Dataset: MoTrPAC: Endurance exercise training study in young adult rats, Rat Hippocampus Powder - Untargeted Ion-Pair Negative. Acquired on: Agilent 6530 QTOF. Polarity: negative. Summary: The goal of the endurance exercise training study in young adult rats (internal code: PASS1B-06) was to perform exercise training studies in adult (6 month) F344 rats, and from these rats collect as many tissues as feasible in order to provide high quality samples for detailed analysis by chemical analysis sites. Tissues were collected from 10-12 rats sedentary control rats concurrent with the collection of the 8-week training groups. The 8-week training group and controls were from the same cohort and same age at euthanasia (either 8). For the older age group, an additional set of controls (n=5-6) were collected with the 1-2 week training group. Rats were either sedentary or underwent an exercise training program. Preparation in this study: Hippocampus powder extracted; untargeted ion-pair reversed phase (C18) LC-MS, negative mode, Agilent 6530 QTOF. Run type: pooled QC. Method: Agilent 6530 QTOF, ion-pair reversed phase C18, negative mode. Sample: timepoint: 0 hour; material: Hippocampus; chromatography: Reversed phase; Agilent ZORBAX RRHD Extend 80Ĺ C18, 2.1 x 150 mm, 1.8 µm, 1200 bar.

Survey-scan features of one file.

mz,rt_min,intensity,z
1130.912,1.12,5.2e3,1
1105.940,1.12,4.9e3,-
1113.934,1.12,4.9e3,-
666.026,1.12,4.6e3,-
1024.931,1.12,4.6e3,1
1098.954,1.12,4.4e3,2
1123.918,1.12,4.4e3,-
1031.927,1.12,4.4e3,1
1147.949,1.12,4.3e3,-
1023.935,1.12,4.2e3,-
732.921,1.12,4.2e3,-
1122.850,1.12,3.9e3,-
1178.902,1.12,3.9e3,1
649.047,1.13,6.9e3,-
145.062,1.22,2.2e4,-
402.165,1.22,1.1e4,1
214.049,1.22,9.8e3,-
659.268,1.22,6.2e3,-
471.153,1.22,4.9e3,-
381.110,1.23,3.4e4,1
763.225,1.23,1.7e4,-
721.180,1.23,9.6e3,-
79.958,1.23,6.2e3,-
756.153,1.25,3.3e4,-
631.138,1.25,3.1e4,-
874.095,1.25,2.9e4,1
881.167,1.25,2.7e4,-
749.081,1.25,2.6e4,-
1131.196,1.25,2.6e4,-
1006.183,1.25,2.5e4,-
499.052,1.25,2.3e4,-
624.066,1.25,1.9e4,-
964.137,1.25,1.3e4,-
839.122,1.25,1.3e4,-
506.123,1.25,1.2e4,-
971.208,1.25,1.1e4,-
751.078,1.25,9.6e3,-
1008.179,1.25,9.2e3,-
589.093,1.25,8.7e3,-
758.150,1.25,8.2e3,-
501.049,1.25,7.0e3,-
626.064,1.25,5.3e3,-
633.137,1.25,5.2e3,-
1140.268,1.25,4.2e3,-
630.121,1.27,3.0e4,-
755.135,1.27,2.3e4,-
886.204,1.27,2.1e4,-
887.219,1.27,2.1e4,-
845.177,1.27,6.9e3,-
249.022,1.28,6.5e4,1
636.176,1.28,3.3e4,-
505.106,1.28,2.7e4,-
892.259,1.28,2.3e4,-
637.191,1.28,1.7e4,-
761.190,1.28,1.4e4,-
893.273,1.28,1.3e4,-
767.245,1.28,1.2e4,-
768.259,1.28,8.8e3,-
1148.342,1.28,8.7e3,-
1023.329,1.28,8.0e3,-
643.247,1.28,8.0e3,-
380.092,1.28,7.6e3,-
1154.397,1.28,7.5e3,-
339.063,1.28,5.5e3,-
124.008,1.30,5.7e4,-
511.161,1.30,2.2e4,1
773.300,1.30,2.0e4,1
904.369,1.30,1.6e4,-
905.384,1.30,1.4e4,1
898.314,1.30,1.3e4,1
1166.506,1.30,1.2e4,1
1160.453,1.30,1.2e4,1
387.163,1.30,7.1e3,1
1035.438,1.30,6.9e3,-
642.230,1.30,6.7e3,-
779.355,1.32,1.2e5,1
1172.562,1.32,5.9e4,1
1178.617,1.32,3.1e4,1
648.285,1.32,2.7e4,1
386.147,1.32,2.3e4,-
785.409,1.32,2.0e4,1
392.201,1.32,2.0e4,1
517.216,1.32,1.8e4,1
130.063,1.32,1.3e4,-
910.423,1.32,1.2e4,1
255.078,1.32,9.8e3,-
916.478,1.32,9.7e3,1
88.041,1.32,8.8e3,-
1047.547,1.32,6.2e3,-
1041.491,1.32,4.1e3,1
654.340,1.33,2.3e4,1
523.270,1.33,1.1e4,1
261.132,1.33,8.4e3,-
851.400,1.33,7.3e3,-
1045.009,1.33,4.2e3,-
595.317,1.35,7.8e3,-
585.216,1.38,4.0e3,-
736.185,1.40,7.1e3,1
778.232,1.40,5.3e3,-
605.116,1.42,1.3e4,1
464.097,1.42,1.2e4,1
281.031,1.42,1.1e4,-
140.012,1.42,6.7e3,-
929.201,1.42,5.6e3,1
647.162,1.42,5.5e3,1
323.078,1.42,5.1e3,-
919.252,1.42,4.3e3,1
877.204,1.42,3.8e3,1
887.154,1.43,8.3e3,-
788.182,1.43,6.6e3,1
845.107,1.43,6.4e3,-
1028.172,1.43,5.7e3,1
1070.220,1.43,5.3e3,1
1169.192,1.43,4.6e3,1
704.089,1.43,4.0e3,1
746.135,1.43,3.8e3,1
909.136,1.45,4.6e3,1
768.117,1.47,4.9e3,1
981.020,1.47,4.5e3,-
174.041,1.48,3.9e3,-
1050.155,1.55,3.9e3,-
116.929,1.76,7.9e3,1
151.026,2.23,1.0e4,-
549.216,2.38,3.9e3,1
436.243,2.38,3.8e3,-
283.163,2.38,3.7e3,-
396.139,2.40,6.5e3,1
374.157,2.40,6.4e3,1
243.063,2.41,1.1e4,-
487.132,2.45,1.3e4,1
1037.931,2.75,3.9e3,-
366.999,3.63,5.1e3,1
132.924,3.66,7.3e3,-
183.971,3.68,2.0e4,-
99.926,3.68,6.2e3,-
201.981,3.68,4.9e3,1
116.929,3.68,4.4e3,1
115.921,3.71,6.6e3,-
146.046,3.74,4.8e4,1
227.961,3.74,3.8e3,-
414.127,3.74,3.7e3,-
245.971,3.76,1.6e4,-
215.961,3.76,9.4e3,1
102.056,3.76,7.8e3,-
128.035,3.76,4.8e3,-
116.929,3.96,4.2e3,-
115.921,4.29,1.4e4,-
231.956,4.29,9.0e3,1
132.924,4.31,8.2e3,-
100.934,4.31,4.1e3,-
99.926,4.33,6.5e3,-
143.976,4.33,5.7e3,1
116.929,4.64,4.8e3,-
980.016,4.69,5.4e4,1
1037.931,4.69,6.9e3,1
1079.940,4.69,4.3e3,1
158.939,4.71,4.2e3,-
547.121,4.91,9.9e3,-
487.100,4.96,9.5e3,1
605.036,4.96,4.1e3,1
445.053,5.26,5.3e3,1
273.038,5.56,1.6e4,1
547.085,5.56,4.5e3,-
440.106,5.69,1.7e4,1
175.025,5.69,1.4e4,1
533.186,5.71,1.1e4,1
586.098,5.71,7.9e3,1
1087.325,5.72,5.8e3,1
493.018,5.74,4.9e3,-
511.028,5.76,4.0e3,1
191.020,5.87,5.4e3,-
617.205,5.89,1.5e4,1
500.126,5.89,1.4e4,1
308.099,5.89,1.3e4,1
518.137,5.89,4.5e3,1
554.150,5.91,1.3e4,1
245.043,5.91,6.6e3,-
582.069,5.94,4.9e3,-
78.960,5.96,1.2e4,-
586.854,5.96,5.8e3,-
639.766,5.96,4.6e3,-
194.947,5.97,5.2e4,-
96.970,5.97,3.0e4,-
292.924,5.97,2.8e4,-
176.937,5.97,2.0e4,-
390.901,5.97,1.6e4,-
488.878,5.97,1.1e4,-
134.895,6.04,5.4e3,-
639.011,6.21,3.9e3,-
519.053,6.27,1.5e4,1
955.972,6.27,9.2e3,1
801.063,6.27,7.3e3,1
1061.093,6.27,4.5e3,1
1010.027,6.40,8.4e3,1
515.034,6.74,6.1e3,-
343.020,6.75,2.4e4,1
537.016,6.75,1.8e4,1
709.030,6.75,1.4e4,1
903.024,6.75,1.1e4,1
171.007,6.75,9.5e3,-
731.011,6.75,8.3e3,1
1097.020,6.75,5.4e3,-
925.005,6.75,4.4e3,-
365.002,6.75,4.4e3,-
1091.003,6.75,4.3e3,1
828.987,6.75,4.2e3,1
558.998,6.77,4.3e3,-
672.084,6.82,1.8e4,-
270.931,6.82,5.0e3,-
636.044,6.87,4.2e4,-
964.054,6.87,2.2e4,1
958.038,6.87,1.7e4,1
1001.994,6.87,4.6e3,-
981.021,6.87,4.2e3,1
306.028,6.89,3.3e5,-
1062.015,6.89,5.2e3,-
769.117,6.94,1.1e4,1
763.101,6.94,8.4e3,-
418.071,6.94,7.3e3,1
1098.183,6.94,3.9e3,-
867.095,6.94,3.8e3,1
440.052,6.95,9.6e3,1
881.111,6.95,5.8e3,-
897.077,6.95,5.0e3,-
1031.991,6.99,3.8e3,1
796.077,7.15,8.6e3,1
774.095,7.17,3.2e4,1
644.038,7.17,4.5e3,-
906.136,7.17,4.2e3,1
892.120,7.19,1.1e4,1
834.115,7.19,7.8e3,1
562.036,7.19,5.2e3,1
963.157,7.19,4.0e3,1
662.102,7.20,2.8e5,1
540.054,7.20,1.5e5,1
993.657,7.20,4.2e4,2
760.078,7.20,3.7e4,1
762.027,7.20,6.6e3,1
932.634,7.20,4.2e3,2
744.105,7.22,1.8e4,1
684.084,7.22,1.5e4,1
980.016,7.22,1.2e4,-
1004.648,7.22,8.8e3,2
782.061,7.22,4.5e3,1
698.079,7.24,3.7e3,1
725.098,7.25,6.3e3,-
922.131,7.27,8.4e3,1
747.081,7.27,3.8e3,1
985.153,7.29,1.7e4,1
944.114,7.29,3.8e3,1
1007.134,7.30,1.0e4,1
146.966,7.30,7.1e3,-
645.096,7.35,4.4e3,1
582.074,7.35,4.2e3,-
519.052,7.79,3.8e3,1
493.027,7.87,1.3e4,1
583.058,7.87,1.2e4,1
515.008,7.87,4.5e3,1
323.029,7.88,8.5e3,1
839.043,7.88,6.8e3,1
861.027,7.88,4.5e3,-
647.065,7.90,9.3e4,1
669.047,7.90,1.3e4,1
971.100,7.90,1.3e4,1
993.082,7.90,1.1e4,1
1015.064,7.90,6.9e3,1
754.025,7.92,3.9e3,1
1056.039,7.98,3.7e3,-
1090.093,8.03,3.9e3,-
1110.149,8.05,2.2e4,-
747.091,8.05,1.9e4,1
1089.170,8.05,1.4e4,1
727.114,8.05,4.9e3,-
1132.131,8.07,1.3e4,1
1118.121,8.07,5.2e3,-
832.069,8.08,5.9e3,-
146.967,8.13,6.3e3,-
731.078,8.48,4.0e3,-
1064.169,8.50,1.4e4,-
1073.156,8.50,5.3e3,1
1056.186,8.52,4.1e3,-
693.121,8.53,1.3e6,1
1040.184,8.53,6.5e5,1
445.982,8.53,1.0e4,1
708.138,8.53,8.8e3,-
1055.200,8.53,8.4e3,-
59.959,8.53,7.1e3,-
346.056,8.55,6.1e4,1
565.167,8.55,2.2e4,1
1062.164,8.57,1.2e5,1
791.088,8.57,4.0e3,1
1065.171,8.57,3.9e3,-
715.101,8.58,6.4e4,1
1078.138,8.58,1.1e4,1
1062.668,8.58,6.3e3,1
1073.657,8.58,4.1e3,-
1084.146,8.60,3.4e4,1
1100.120,8.60,5.8e3,1
428.059,8.60,5.0e3,-
813.074,8.60,4.0e3,1
431.034,8.60,3.8e3,-
737.084,8.62,5.8e3,1
1169.124,8.62,4.9e3,1
709.116,8.62,4.5e3,-
800.078,8.63,8.0e3,1
146.966,8.67,6.4e3,-
982.992,8.90,5.8e4,1
980.017,8.90,5.4e4,1
980.188,8.98,7.1e3,1
962.179,8.98,4.2e3,-
1002.171,8.98,3.7e3,-
633.127,9.00,5.5e4,-
958.208,9.00,1.3e4,1
655.109,9.00,9.0e3,1
635.127,9.00,8.2e3,-
940.199,9.00,6.5e3,1
649.098,9.00,4.7e3,1
711.070,9.02,5.0e3,-
611.146,9.05,7.4e5,1
634.130,9.10,1.4e4,-
554.124,9.12,5.2e3,1
146.966,9.18,5.0e3,-
822.180,9.20,9.5e3,1
844.161,9.20,5.1e3,1
536.069,9.22,4.2e3,1
843.136,9.23,6.3e3,-
1055.197,9.23,4.2e3,1
865.117,9.25,7.1e3,-
632.100,9.25,6.4e3,-
654.082,9.25,5.7e3,-
1076.153,9.25,4.9e3,-
887.099,9.25,4.0e3,-
645.334,9.25,3.9e3,1
1057.194,9.27,5.1e3,1
1035.212,9.27,4.0e3,-
846.158,9.28,8.0e3,1
824.177,9.28,4.7e3,1
1079.173,9.28,4.0e3,1
613.140,9.30,8.9e4,1
698.117,9.30,6.3e3,1
815.104,9.30,4.9e3,-
635.122,9.30,4.5e3,-
146.966,9.30,4.3e3,-
837.088,9.32,5.8e3,1
626.052,9.32,5.4e3,1
798.064,9.32,4.8e3,-
605.340,9.32,3.9e3,-
604.070,9.33,6.6e4,1
1192.105,9.33,1.0e4,1
1179.194,9.33,4.4e3,1
1170.123,9.35,1.9e4,1
587.030,9.35,1.4e4,1
599.193,9.35,4.5e3,1
1131.102,9.37,2.7e4,1
1153.084,9.37,9.1e3,1
565.048,9.38,1.4e5,1
1172.129,9.38,5.1e4,1
1194.110,9.38,1.8e4,1
784.059,9.38,7.2e3,1
706.000,9.38,5.1e3,1
801.101,9.38,3.9e3,1
606.075,9.40,4.0e5,1
762.078,9.40,1.3e4,1
803.104,9.41,3.0e4,1
628.057,9.43,2.1e4,1
825.086,9.45,1.3e4,1
1022.115,9.45,4.2e3,1
562.084,9.48,5.9e3,1
568.101,9.51,2.8e4,1
371.071,9.51,2.2e4,1
787.112,9.51,1.3e4,1
765.130,9.51,1.0e4,1
590.082,9.51,1.0e4,1
1006.123,9.51,6.4e3,1
781.097,9.51,4.8e3,-
584.068,9.51,4.7e3,1
984.140,9.51,3.9e3,1
174.041,9.53,1.9e4,1
785.105,9.53,8.4e3,1
393.053,9.53,5.9e3,1
809.094,9.53,5.9e3,1
588.075,9.55,1.8e4,1
807.087,9.55,4.5e3,1
649.364,9.56,3.8e3,1
755.095,9.63,4.1e3,1
1117.135,9.65,1.3e4,1
1139.118,9.65,1.1e4,1
1161.098,9.65,6.2e3,1
643.043,9.65,4.8e3,1
733.387,9.65,4.5e3,1
558.065,9.66,1.1e5,1
665.068,9.66,9.6e3,1
580.046,9.66,7.2e3,1
788.068,9.66,6.3e3,1
810.049,9.66,4.5e3,1
1001.088,9.68,1.0e4,1
1023.070,9.68,7.3e3,1
1045.051,9.68,3.8e3,1
207.015,9.68,3.7e3,-
885.040,9.71,5.0e3,1
